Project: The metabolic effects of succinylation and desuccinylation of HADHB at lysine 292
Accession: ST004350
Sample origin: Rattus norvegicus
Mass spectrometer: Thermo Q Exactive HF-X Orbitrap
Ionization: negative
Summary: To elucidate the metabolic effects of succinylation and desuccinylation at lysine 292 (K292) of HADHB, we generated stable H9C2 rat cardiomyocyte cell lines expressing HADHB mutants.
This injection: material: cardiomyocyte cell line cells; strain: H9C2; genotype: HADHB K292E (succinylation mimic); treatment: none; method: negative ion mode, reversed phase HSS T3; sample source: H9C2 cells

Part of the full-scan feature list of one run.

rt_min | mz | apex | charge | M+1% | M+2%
7.54 | 559.490 | 1.2e6 | - | - | -
7.54 | 583.493 | 8.1e5 | - | - | -
7.54 | 367.031 | 3.8e5 | - | - | -
7.55 | 405.008 | 4.8e6 | 1 | 16 | 78
7.55 | 329.250 | 2.5e6 | 1 | 31 | -
7.55 | 403.011 | 2.5e6 | 1 | 14 | -
7.55 | 409.001 | 1.7e6 | 1 | 23 | 27
7.55 | 355.284 | 1.3e6 | - | - | -
7.55 | 432.026 | 8.1e5 | - | - | -
7.55 | 409.202 | 6.0e5 | - | - | -
7.55 | 393.214 | 5.9e5 | - | - | -
7.55 | 601.052 | 5.7e5 | - | - | -
7.55 | 87.003 | 4.3e5 | - | - | -
7.55 | 616.105 | 4.2e5 | - | - | -
7.55 | 446.376 | 4.1e5 | - | - | -
7.55 | 430.026 | 3.7e5 | - | - | -
7.57 | 427.052 | 4.9e6 | 1 | 18 | -
7.57 | 440.965 | 3.4e6 | - | - | -
7.57 | 339.289 | 2.4e6 | 1 | 28 | -
7.57 | 442.959 | 1.7e6 | - | - | -
7.57 | 443.224 | 1.2e6 | - | - | -
7.57 | 425.258 | 1.2e6 | 1 | 32 | -
7.57 | 381.372 | 6.4e5 | - | - | -
7.58 | 438.968 | 3.6e6 | - | - | -
7.58 | 505.170 | 1.1e6 | 1 | 50 | -
7.58 | 363.184 | 7.9e5 | - | - | -
7.58 | 369.027 | 7.9e5 | - | - | -
7.58 | 365.181 | 7.8e5 | - | - | -
7.58 | 400.993 | 6.7e5 | - | - | -
7.58 | 445.222 | 5.2e5 | - | - | -
7.58 | 357.077 | 5.0e5 | - | - | -
7.58 | 635.213 | 3.9e5 | - | - | -
7.58 | 197.020 | 3.8e5 | - | - | -
7.59 | 291.232 | 1.4e6 | - | - | -
7.59 | 384.257 | 7.9e5 | - | - | -
7.59 | 339.252 | 5.5e5 | - | - | -
7.59 | 466.014 | 5.2e5 | - | - | -
7.59 | 325.239 | 4.7e5 | - | - | -
7.59 | 818.595 | 4.5e5 | - | - | -
7.59 | 521.083 | 4.4e5 | - | - | -
7.59 | 601.251 | 4.3e5 | - | - | -
7.60 | 363.222 | 2.1e6 | 1 | 23 | -
7.60 | 361.242 | 1.4e6 | - | - | -
7.60 | 347.224 | 1.4e6 | - | - | -
7.60 | 406.275 | 1.2e6 | - | - | -
7.60 | 431.097 | 9.4e5 | - | - | -
7.60 | 474.927 | 7.7e5 | - | - | -
7.60 | 469.283 | 7.0e5 | - | - | -
7.60 | 441.965 | 5.8e5 | - | - | -
7.60 | 673.091 | 5.4e5 | - | - | -
7.60 | 583.039 | 4.6e5 | - | - | -
7.60 | 454.980 | 4.1e5 | - | - | -
7.60 | 443.065 | 3.7e5 | - | - | -
7.62 | 444.957 | 6.6e5 | - | - | -
7.63 | 285.243 | 2.9e6 | - | - | -
7.63 | 766.533 | 1.4e6 | - | - | -
7.63 | 609.509 | 8.0e5 | - | - | -
7.63 | 593.306 | 6.9e5 | - | - | -
7.63 | 672.500 | 5.4e5 | - | - | -
7.63 | 738.503 | 5.4e5 | - | - | -
7.63 | 407.353 | 4.8e5 | - | - | -
7.63 | 452.985 | 4.5e5 | - | - | -
7.63 | 387.256 | 4.5e5 | - | - | -
7.64 | 157.051 | 4.2e6 | - | - | -
7.64 | 295.228 | 4.0e6 | 1 | 19 | -
7.64 | 571.493 | 4.0e6 | 1 | 43 | -
7.64 | 118.040 | 3.4e6 | - | - | -
7.64 | 106.043 | 1.9e6 | - | - | -
7.64 | 397.225 | 1.4e6 | - | - | -
7.64 | 790.546 | 1.0e6 | - | - | -
7.64 | 698.515 | 7.8e5 | - | - | -
7.64 | 752.558 | 6.6e5 | - | - | -
7.64 | 481.312 | 5.5e5 | - | - | -
7.64 | 725.525 | 5.4e5 | - | - | -
7.64 | 251.237 | 4.7e5 | - | - | -
7.64 | 392.265 | 4.2e5 | - | - | -
7.65 | 559.490 | 4.7e6 | 1 | 32 | -
7.65 | 90.009 | 2.7e6 | - | - | -
7.65 | 121.051 | 2.1e6 | - | - | -
7.65 | 776.562 | 1.4e6 | - | - | -
7.65 | 700.531 | 9.9e5 | - | - | -
7.65 | 392.193 | 8.7e5 | - | - | -
7.65 | 762.515 | 5.6e5 | - | - | -
7.65 | 726.543 | 5.6e5 | - | - | -
7.65 | 765.530 | 4.8e5 | - | - | -
7.65 | 817.502 | 4.4e5 | - | - | -
7.65 | 714.512 | 4.3e5 | - | - | -
7.65 | 601.053 | 4.1e5 | - | - | -
7.65 | 740.523 | 4.0e5 | - | - | -
7.65 | 768.552 | 3.7e5 | - | - | -
7.67 | 172.062 | 3.6e6 | - | - | -
7.67 | 92.024 | 3.0e6 | - | - | -
7.67 | 120.056 | 3.0e6 | - | - | -
7.67 | 171.067 | 2.6e6 | - | - | -
7.67 | 132.055 | 2.4e6 | - | - | -
7.67 | 213.089 | 2.2e6 | - | - | -
7.67 | 159.067 | 1.9e6 | - | - | -
7.67 | 116.024 | 1.9e6 | - | - | -
7.67 | 198.078 | 1.7e6 | - | - | -
7.67 | 109.040 | 1.6e6 | - | - | -
